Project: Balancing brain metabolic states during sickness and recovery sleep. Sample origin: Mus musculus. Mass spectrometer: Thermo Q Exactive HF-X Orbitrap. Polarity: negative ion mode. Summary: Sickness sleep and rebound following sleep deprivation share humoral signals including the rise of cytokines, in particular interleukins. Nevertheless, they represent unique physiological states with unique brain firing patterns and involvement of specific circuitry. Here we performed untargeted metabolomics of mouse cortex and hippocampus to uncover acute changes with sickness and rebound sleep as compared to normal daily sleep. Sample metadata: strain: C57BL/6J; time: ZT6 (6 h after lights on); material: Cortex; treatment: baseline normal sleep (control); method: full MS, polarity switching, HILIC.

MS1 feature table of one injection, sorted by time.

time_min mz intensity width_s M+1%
16.99 157.1232 4.3e6 7 -
16.99 94.9903 2.4e6 6 -
17.01 174.9523 9.7e5 19 -
17.01 112.9855 6.3e5 220 -
17.05 129.0920 2.5e6 12 -
17.05 238.8916 8.7e5 115 -
17.07 112.0515 1.7e6 7 -
17.07 93.0012 9.4e5 17 -
17.07 106.0409 3.8e5 5 -
17.07 109.0406 3.0e5 8 -
17.08 93.0345 4.4e6 17 -
17.08 94.9902 2.7e6 19 -
17.10 129.0920 2.6e6 8 -
17.12 89.0244 1.1e6 9 -
17.12 174.9601 7.7e5 24 -
17.12 332.9100 4.4e5 134 -
17.12 158.9502 3.8e5 151 -
17.12 94.9929 3.0e5 10 -
17.14 78.9590 3.5e6 16 -
17.14 73.0294 2.3e6 17 -
17.14 176.9606 1.8e6 26 -
17.14 174.9609 1.1e6 63 -
17.14 174.9375 8.2e5 25 -
17.16 143.1076 3.4e6 7 -
17.16 87.7311 3.5e5 149 -
17.18 101.0607 4.5e6 17 -
17.18 166.9936 1.6e6 74 4
17.18 174.9524 1.0e6 18 -
17.18 101.0243 6.8e5 117 -
17.18 272.8875 3.6e5 148 -
17.20 87.0451 3.6e6 15 -
17.22 196.9385 2.7e6 5 -
17.22 176.9607 1.6e6 12 -
17.22 157.9493 4.4e5 152 -
17.22 176.9358 4.2e5 145 -
17.25 212.9125 1.3e6 39 -
17.27 143.1076 3.2e6 5 -
17.29 78.9590 3.3e6 8 -
17.31 121.0294 4.5e6 3 -
17.31 196.9385 2.5e6 7 -
17.31 73.0294 2.2e6 9 -
17.31 89.0244 1.2e6 7 -
17.31 174.9522 1.0e6 30 -
17.33 94.9903 2.4e6 16 -
17.35 350.9086 2.9e5 46 -
17.40 171.1391 1.7e6 33 -
17.40 527.8881 3.1e5 134 -
17.42 129.0920 2.4e6 6 -
17.42 84.0090 1.7e6 16 -
17.42 174.9643 2.8e5 8 -
17.44 196.9386 2.6e6 16 -
17.44 116.9284 6.3e5 66 -
17.48 96.9695 1.9e6 7 -
17.48 129.0556 5.4e5 417 -
17.50 174.9750 7.6e5 10 -
17.52 89.0244 1.2e6 20 -
17.54 87.0451 3.3e6 19 -
17.54 528.8888 3.0e5 134 -
17.55 121.0294 4.4e6 17 -
17.55 143.1077 3.3e6 18 -
17.55 219.1754 3.2e6 18 -
17.55 129.0920 2.5e6 9 -
17.57 138.0196 4.0e6 10 -
17.59 176.9607 1.6e6 12 -
17.59 93.0013 1.0e6 25 -
17.59 94.9929 3.5e5 5 -
17.61 94.9903 2.2e6 8 -
17.63 134.0472 1.2e6 6 -
17.65 174.9751 7.6e5 21 -
17.67 129.0921 2.7e6 10 -
17.67 96.9696 2.1e6 14 -
17.69 157.1233 4.7e6 14 -
17.69 101.0607 4.4e6 28 -
17.69 121.0294 4.4e6 7 -
17.69 93.0345 4.3e6 16 -
17.69 138.0196 4.0e6 7 -
17.69 87.0451 3.6e6 15 -
17.69 143.1077 3.4e6 10 -
17.69 73.0295 2.6e6 9 -
17.69 196.9386 2.4e6 11 -
17.69 166.9937 1.4e6 23 -
17.69 115.0399 1.0e6 64 -
17.69 358.9064 5.6e5 143 -
17.70 78.9591 3.4e6 10 -
17.70 350.9332 3.1e5 100 -
17.72 112.0516 1.6e6 52 -
17.72 174.9610 1.1e6 26 -
17.74 94.9903 2.2e6 5 -
17.74 89.0244 1.1e6 6 -
17.74 156.9425 3.0e5 24 -
17.76 128.0352 4.5e6 7 -
17.76 121.0294 4.4e6 11 -
17.78 94.9806 4.6e6 8 -
17.78 138.0196 3.8e6 7 -
17.78 73.0294 2.2e6 6 -
17.80 94.9903 2.3e6 14 -
17.80 176.9607 1.6e6 17 -
17.80 174.9637 3.2e5 20 -
17.80 350.9085 2.8e5 16 -
17.82 89.0244 1.1e6 6 -
